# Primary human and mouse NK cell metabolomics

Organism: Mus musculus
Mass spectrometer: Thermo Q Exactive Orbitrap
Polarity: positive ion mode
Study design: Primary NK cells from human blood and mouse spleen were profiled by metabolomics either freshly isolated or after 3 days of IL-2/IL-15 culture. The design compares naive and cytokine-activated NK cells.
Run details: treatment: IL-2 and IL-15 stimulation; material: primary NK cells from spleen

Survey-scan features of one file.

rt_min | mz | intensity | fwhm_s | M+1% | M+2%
4.16 | 136.062 | 5.6e3 | 20 | - | -
4.16 | 284.197 | 2.6e3 | 37 | - | -
4.16 | 97.992 | 2.0e3 | 20 | - | -
4.16 | 225.112 | 1.8e3 | 22 | - | -
4.20 | 155.082 | 3.1e3 | 25 | - | -
4.20 | 227.175 | 3.0e3 | 77 | - | -
4.20 | 211.170 | 2.7e3 | 59 | - | -
4.20 | 253.227 | 2.5e3 | 10 | - | -
4.20 | 193.144 | 2.3e3 | 42 | - | -
4.20 | 304.212 | 2.2e3 | 28 | - | -
4.20 | 221.074 | 2.1e3 | 25 | - | -
4.20 | 182.081 | 1.9e3 | 27 | - | -
4.20 | 197.165 | 1.9e3 | 32 | - | -
4.24 | 258.170 | 8.5e3 | 15 | - | -
4.24 | 237.196 | 7.2e3 | 66 | - | -
4.24 | 212.081 | 6.5e3 | 64 | - | -
4.24 | 115.087 | 3.7e3 | 24 | - | -
4.24 | 215.139 | 2.3e3 | 25 | - | -
4.24 | 164.119 | 2.1e3 | 22 | - | -
4.28 | 276.180 | 2.7e3 | 83 | - | -
4.28 | 299.233 | 2.6e3 | 10 | - | -
4.28 | 243.159 | 2.4e3 | 59 | - | -
4.28 | 212.033 | 1.7e3 | 15 | - | -
4.32 | 225.196 | 5.1e3 | 27 | - | -
4.32 | 344.228 | 3.2e3 | 10 | - | -
4.32 | 223.133 | 2.8e3 | 76 | - | -
4.32 | 208.134 | 2.4e3 | 47 | - | -
4.32 | 181.097 | 2.0e3 | 22 | - | -
4.32 | 170.089 | 1.7e3 | 10 | - | -
4.36 | 200.237 | 6.8e3 | 27 | - | -
4.36 | 271.190 | 3.5e3 | 225 | - | -
4.36 | 213.185 | 3.1e3 | 172 | - | -
4.36 | 192.123 | 2.4e3 | 47 | - | -
4.36 | 382.201 | 2.4e3 | 20 | - | -
4.36 | 287.222 | 2.2e3 | 24 | - | -
4.41 | 121.102 | 2.8e3 | 64 | - | -
4.41 | 225.185 | 2.6e3 | 118 | - | -
4.41 | 167.143 | 2.2e3 | 12 | - | -
4.41 | 267.159 | 2.0e3 | 20 | - | -
4.44 | 239.212 | 5.2e3 | 19 | - | -
4.44 | 158.097 | 1.8e3 | 17 | - | -
4.44 | 179.154 | 1.8e3 | 34 | - | -
4.49 | 152.047 | 3.3e3 | 22 | - | -
4.49 | 164.136 | 2.9e3 | 144 | - | -
4.49 | 211.144 | 2.9e3 | 46 | - | -
4.49 | 80.050 | 2.7e3 | 59 | - | -
4.49 | 452.322 | 2.4e3 | 85 | - | -
4.49 | 173.092 | 2.2e3 | 44 | - | -
4.49 | 251.128 | 2.2e3 | 39 | - | -
4.49 | 275.175 | 2.1e3 | 32 | - | -
4.49 | 96.081 | 2.1e3 | 19 | - | -
4.49 | 116.144 | 1.9e3 | 12 | - | -
4.49 | 163.076 | 1.8e3 | 63 | - | -
4.49 | 124.112 | 1.6e3 | 20 | - | -
4.52 | 205.017 | 3.6e3 | 49 | - | -
4.52 | 259.190 | 2.9e3 | 57 | - | -
4.52 | 128.107 | 2.7e3 | 108 | - | -
4.52 | 222.149 | 2.7e3 | 89 | - | -
4.52 | 184.097 | 2.6e3 | 47 | - | -
4.52 | 181.997 | 2.2e3 | 17 | - | -
4.52 | 255.123 | 1.8e3 | 44 | - | -
4.57 | 217.154 | 1.8e3 | 24 | - | -
4.57 | 194.081 | 1.5e3 | 17 | - | -
4.61 | 285.217 | 1.1e4 | 22 | - | -
4.61 | 120.081 | 6.6e3 | 22 | - | -
4.61 | 132.066 | 3.5e3 | 56 | - | -
4.61 | 169.170 | 3.0e3 | 197 | - | -
4.61 | 198.087 | 2.5e3 | 27 | - | -
4.61 | 135.081 | 2.4e3 | 129 | - | -
4.61 | 129.103 | 2.3e3 | 46 | - | -
4.61 | 165.128 | 2.2e3 | 29 | - | -
4.61 | 163.087 | 1.9e3 | 32 | - | -
4.61 | 190.144 | 1.8e3 | 15 | - | -
4.65 | 255.134 | 3.2e3 | 85 | - | -
4.65 | 113.060 | 1.7e3 | 22 | - | -
4.69 | 255.207 | 7.2e3 | 32 | - | -
4.73 | 401.248 | 4.4e3 | 152 | - | -
4.73 | 200.165 | 2.5e3 | 59 | - | -
4.73 | 286.165 | 2.3e3 | 42 | - | -
4.73 | 131.163 | 1.6e3 | 27 | - | -
4.77 | 120.102 | 4.0e3 | 10 | - | -
4.77 | 177.091 | 2.3e3 | 29 | - | -
4.77 | 148.097 | 2.2e3 | 12 | - | -
4.77 | 275.149 | 2.2e3 | 44 | - | -
4.77 | 348.202 | 2.0e3 | 29 | - | -
4.77 | 213.131 | 1.6e3 | 47 | - | -
4.81 | 146.118 | 6.4e3 | 20 | - | -
4.81 | 166.108 | 3.5e3 | 76 | - | -
4.81 | 89.072 | 3.4e3 | 157 | - | -
4.81 | 301.164 | 3.4e3 | 334 | - | -
4.81 | 120.066 | 3.4e3 | 47 | - | -
4.81 | 155.118 | 2.9e3 | 56 | - | -
4.85 | 72.082 | 1.2e4 | 226 | - | -
4.85 | 154.990 | 5.1e3 | 175 | - | -
4.85 | 258.206 | 2.8e3 | 29 | - | -
4.89 | 144.102 | 7.7e3 | 27 | - | -
4.89 | 271.202 | 4.8e3 | 22 | - | -
4.89 | 231.123 | 2.6e3 | 24 | - | -
4.89 | 79.030 | 2.5e3 | 27 | - | -
4.89 | 195.088 | 2.5e3 | 42 | - | -
4.89 | 212.149 | 2.3e3 | 51 | - | -
4.89 | 269.138 | 2.3e3 | 22 | - | -
4.89 | 274.201 | 2.3e3 | 79 | - | -
4.89 | 271.154 | 2.2e3 | 10 | - | -
4.89 | 276.161 | 2.0e3 | 15 | - | -
4.93 | 353.117 | 5.6e3 | 73 | - | -
4.93 | 226.107 | 3.4e3 | 305 | - | -
4.93 | 182.118 | 3.3e3 | 266 | - | -
4.93 | 196.181 | 2.8e3 | 163 | - | -
4.93 | 135.117 | 2.7e3 | 154 | - | -
4.93 | 275.175 | 2.4e3 | 36 | - | -
4.93 | 127.112 | 2.4e3 | 20 | - | -
4.93 | 256.165 | 2.1e3 | 19 | - | -
4.97 | 288.144 | 4.0e3 | 246 | - | -
4.97 | 130.065 | 3.4e3 | 41 | - | -
4.97 | 129.091 | 3.0e3 | 105 | - | -
4.97 | 232.191 | 2.9e3 | 127 | - | -
4.97 | 448.211 | 2.9e3 | 17 | - | -
4.97 | 193.144 | 2.5e3 | 68 | - | -
4.97 | 177.055 | 2.5e3 | 46 | - | -
4.97 | 99.092 | 2.4e3 | 36 | - | -
5.01 | 243.134 | 3.2e3 | 200 | - | -
5.01 | 225.112 | 2.3e3 | 41 | - | -
5.01 | 284.149 | 2.2e3 | 53 | - | -
5.01 | 245.150 | 2.2e3 | 39 | - | -
5.01 | 308.186 | 1.9e3 | 41 | - | -
5.01 | 236.149 | 1.8e3 | 19 | - | -
5.05 | 212.112 | 3.6e3 | 19 | - | -
5.05 | 437.345 | 3.5e3 | 291 | - | -
5.05 | 136.076 | 2.8e3 | 85 | - | -
5.05 | 272.258 | 2.5e3 | 31 | - | -
5.05 | 267.159 | 2.5e3 | 19 | - | -
5.05 | 125.038 | 2.4e3 | 22 | - | -
5.05 | 154.086 | 2.4e3 | 103 | - | -
5.05 | 331.174 | 1.9e3 | 24 | - | -
5.05 | 320.170 | 1.8e3 | 17 | - | -
5.09 | 343.190 | 6.4e3 | 41 | - | -
5.09 | 211.108 | 3.1e3 | 22 | - | -
5.09 | 197.129 | 2.9e3 | 163 | - | -
5.09 | 151.148 | 2.5e3 | 17 | - | -
5.09 | 170.090 | 2.4e3 | 38 | - | -
5.09 | 107.090 | 2.2e3 | 19 | - | -
5.09 | 240.123 | 1.8e3 | 34 | - | -
5.13 | 165.128 | 2.4e3 | 31 | - | -
5.13 | 255.123 | 2.3e3 | 19 | - | -
5.13 | 153.074 | 2.1e3 | 12 | - | -
5.13 | 257.186 | 2.1e3 | 17 | - | -
5.13 | 158.097 | 2.0e3 | 17 | - | -
5.13 | 211.169 | 1.8e3 | 26 | - | -
5.13 | 283.154 | 1.7e3 | 17 | - | -
5.17 | 248.149 | 3.7e3 | 188 | - | -
5.17 | 159.157 | 3.5e3 | 41 | - | -
5.17 | 311.233 | 2.7e3 | 26 | - | -
5.17 | 273.181 | 2.6e3 | 22 | - | -
5.17 | 300.181 | 2.1e3 | 48 | - | -
5.17 | 140.144 | 2.1e3 | 22 | - | -
5.17 | 112.089 | 1.9e3 | 14 | - | -
5.21 | 162.076 | 5.0e3 | 24 | - | -
5.21 | 171.121 | 4.2e3 | 127 | - | -
5.21 | 127.075 | 2.8e3 | 43 | - | -
5.21 | 162.113 | 2.6e3 | 41 | - | -
5.21 | 342.218 | 2.4e3 | 17 | - | -
5.21 | 241.180 | 2.2e3 | 24 | - | -
5.25 | 86.097 | 1.6e4 | 41 | - | -
5.25 | 212.106 | 1.5e4 | 97 | - | -
5.25 | 225.149 | 3.7e3 | 263 | - | -
5.25 | 236.165 | 3.6e3 | 118 | - | -
5.25 | 159.113 | 3.2e3 | 80 | - | -
5.25 | 209.129 | 3.1e3 | 270 | - | -
5.25 | 238.144 | 2.6e3 | 66 | - | -
5.25 | 201.160 | 2.3e3 | 36 | - | -
5.25 | 405.169 | 2.1e3 | 56 | - | -
5.29 | 255.195 | 2.9e3 | 170 | - | -
5.29 | 615.261 | 2.6e3 | 48 | - | -
5.29 | 163.112 | 2.6e3 | 49 | - | -
5.29 | 155.118 | 2.6e3 | 39 | - | -
5.34 | 121.101 | 2.8e3 | 41 | - | -
5.34 | 150.113 | 2.3e3 | 29 | - | -
5.34 | 283.165 | 2.2e3 | 53 | - | -
5.34 | 241.191 | 2.1e3 | 17 | - | -
5.37 | 163.087 | 1.7e3 | 21 | - | -
5.41 | 140.118 | 3.1e3 | 83 | - | -
5.41 | 264.144 | 2.3e3 | 56 | - | -
5.41 | 149.096 | 2.3e3 | 95 | - | -
5.41 | 267.159 | 1.9e3 | 15 | - | -
5.41 | 227.175 | 1.7e3 | 29 | - | -
5.45 | 134.118 | 1.4e4 | 24 | - | -
5.45 | 157.086 | 3.2e3 | 253 | - | -
5.45 | 155.082 | 2.8e3 | 34 | - | -
5.45 | 271.154 | 2.7e3 | 131 | - | -
5.45 | 258.206 | 2.4e3 | 105 | - | -
5.45 | 211.108 | 2.3e3 | 34 | - | -
5.45 | 612.182 | 2.0e3 | 12 | - | -
5.45 | 130.065 | 2.0e3 | 10 | - | -
5.50 | 157.123 | 2.9e3 | 78 | - | -
5.50 | 213.131 | 2.2e3 | 36 | - | -
5.50 | 196.181 | 2.1e3 | 44 | - | -
5.54 | 299.160 | 2.6e3 | 25 | - | -
5.54 | 302.196 | 2.3e3 | 31 | - | -
5.54 | 137.133 | 2.2e3 | 20 | - | -
